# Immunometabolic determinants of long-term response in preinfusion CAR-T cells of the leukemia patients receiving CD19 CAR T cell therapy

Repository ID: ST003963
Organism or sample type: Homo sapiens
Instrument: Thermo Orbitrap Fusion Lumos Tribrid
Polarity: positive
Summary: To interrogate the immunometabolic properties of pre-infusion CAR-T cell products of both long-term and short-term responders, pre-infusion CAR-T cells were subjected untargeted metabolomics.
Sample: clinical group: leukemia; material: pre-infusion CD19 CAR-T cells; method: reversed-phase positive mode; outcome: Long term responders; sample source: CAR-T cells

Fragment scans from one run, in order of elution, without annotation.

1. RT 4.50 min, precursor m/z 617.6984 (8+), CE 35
top (over 70%): 689.7914; 689.9346; 690.0779
high (30 to 70%): 569.2576; 617.7007; 657.0236; 657.1905; 657.3577; 675.8707; 676.0383; 676.2050; 690.2211; 690.3646; 706.8817; 707.0488; 707.2159; 707.3830
mid (10 to 30%): 615.6991; 657.5251; 697.5447; 706.7146; 774.0188; 774.2197; 788.2265; 788.4273; 788.6273; 887.9646; 888.4653

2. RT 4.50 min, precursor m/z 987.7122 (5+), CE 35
top (over 70%): 987.7208
mid (10 to 30%): 213.0873; 226.1192; 244.1298; 976.5103; 984.5154; 984.7159; 984.9138; 1105.5524; 1145.6008; 1145.8503; 1146.1021; 1146.3525; 1146.6027
low (up to 10%): 530.1933; 719.4083; 887.9655; 888.4681; 977.5124; 1052.5547; 1106.5580; 1141.8500; 1145.3506; 1218.6339; 1313.3732; 1319.6826; 1774.9218; 1775.9205

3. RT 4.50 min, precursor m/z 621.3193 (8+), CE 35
top (over 70%): 694.9291; 695.2154
high (30 to 70%): 618.9425; 619.0674; 619.3181; 694.7858; 695.0722
mid (10 to 30%): 178.2804; 618.8171; 619.1927; 619.5683; 621.3187; 655.7479; 655.9487; 656.3524; 661.1476; 661.3476; 661.5467; 676.4948; 676.6367; 676.7808; 691.0725; 691.2156; 692.6428; 694.6425; 695.3580; 695.5019; 778.3843

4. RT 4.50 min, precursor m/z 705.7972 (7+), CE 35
top (over 70%): 705.8024
mid (10 to 30%): 178.2860; 569.2579; 774.0195; 774.2200; 788.2275; 788.4275; 886.3635; 887.9648; 888.4659
low (up to 10%): 226.1191; 244.1297; 530.1932; 592.3132; 699.9404; 703.6536; 703.7994; 757.3212; 773.3156; 774.4208; 785.0253; 788.0261; 788.6276; 788.8284; 811.0451; 887.3676; 888.9678; 1105.5527

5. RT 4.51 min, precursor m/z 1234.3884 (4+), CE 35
top (over 70%): 1235.8949
high (30 to 70%): 226.1192; 1234.3898; 1527.1295; 1527.4656; 1527.7986; 1528.1343
mid (10 to 30%): 213.0874; 244.1298; 1230.3931; 1230.6432; 1230.8928; 1231.1422; 1410.7235; 1413.0938; 1457.1061; 1521.7904; 1522.1277; 1528.4672; 1774.9229; 1775.9253; 1776.9279
low (up to 10%): 530.1940; 1412.7565; 1413.4246; 1456.7727; 1475.2726; 1521.4598

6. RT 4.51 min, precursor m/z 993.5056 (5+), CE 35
top (over 70%): 993.5136
low (up to 10%): 213.0876; 226.1195; 240.1354; 244.1302; 313.1886; 344.1294; 544.2106; 830.9114; 936.4839; 972.5044; 972.7097; 972.9080; 973.1083; 984.5067; 984.7068; 990.1103; 990.3077; 990.5151; 1025.5286; 1101.5791; 1148.3475; 1148.5977; 1148.8488; 1465.7830; 1466.2860; 1660.8160; 1661.8220

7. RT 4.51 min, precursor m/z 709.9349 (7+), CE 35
top (over 70%): 709.9366
mid (10 to 30%): 661.3483; 661.5477; 707.3632; 707.5071; 810.4168; 810.5837; 810.7514; 810.9176; 830.9069
low (up to 10%): 226.1189; 240.1346; 635.3258; 655.5494; 655.7479; 655.9492; 656.1495; 661.7493; 695.0734; 707.2203; 707.6510; 707.7925; 707.9353; 773.8984; 811.0847; 821.9057; 831.4069; 831.9100

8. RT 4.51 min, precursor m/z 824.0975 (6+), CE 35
top (over 70%): 824.0983
mid (10 to 30%): 887.9649; 888.4666
low (up to 10%): 178.2879; 213.0874; 226.1190; 244.1295; 530.1916; 592.6467; 719.4059; 820.5963; 820.7564; 820.9336; 886.3638; 887.3681; 888.9681; 916.6802; 916.8834; 917.0824; 967.2731; 967.5215; 967.7724; 976.5065; 985.0327; 985.2820; 985.7831; 1052.5516; 1105.5500

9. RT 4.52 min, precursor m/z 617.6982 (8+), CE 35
top (over 70%): 689.9353
high (30 to 70%): 569.2579; 617.6993; 657.0240; 676.0382; 689.7918; 690.0784; 690.2213; 707.0490
mid (10 to 30%): 226.1189; 656.8558; 657.1913; 657.3588; 675.8715; 676.2066; 689.6490; 690.3645; 697.3770; 706.8824; 707.3831; 764.2345; 774.0197; 774.2205; 788.0276; 788.2261; 788.4268; 887.9655; 888.4667

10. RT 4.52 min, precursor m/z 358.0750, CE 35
top (over 70%): 161.0036; 313.0818
high (30 to 70%): 179.0143; 224.0076; 248.0624; 282.0677; 295.0713
mid (10 to 30%): 132.0053; 159.9957; 162.0115; 176.9986; 207.0366; 208.0125; 217.0165; 219.0321; 225.0154; 230.0519; 232.0676; 235.0592; 242.0181; 250.0784; 358.0750
low (up to 10%): 148.0005; 163.0193; 175.9908; 180.0221; 189.0262; 266.0728

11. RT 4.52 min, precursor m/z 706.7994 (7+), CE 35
top (over 70%): 706.7999
high (30 to 70%): 888.4644
mid (10 to 30%): 207.1128; 226.1186; 569.2576; 699.6490; 699.9382; 700.0776; 704.0826; 788.4269; 788.6270; 788.8286; 789.0298; 789.2268; 811.0418; 848.4557; 886.3630; 887.9640; 888.9679; 1105.5514
low (up to 10%): 213.0869; 570.2587; 703.9402; 756.8152; 784.8278; 787.4159; 887.3691; 889.4692

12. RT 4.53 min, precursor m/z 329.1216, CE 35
top (over 70%): 266.1178
high (30 to 70%): 98.9841; 239.1352; 284.1283
mid (10 to 30%): 195.0539; 221.1245; 248.1071; 329.1220
low (up to 10%): 88.0659; 117.0644; 148.0450; 150.0609; 166.0556; 168.0713; 174.9923; 176.9895; 179.0590; 195.0633; 203.1137; 213.0644; 219.1090; 237.1197; 311.1122
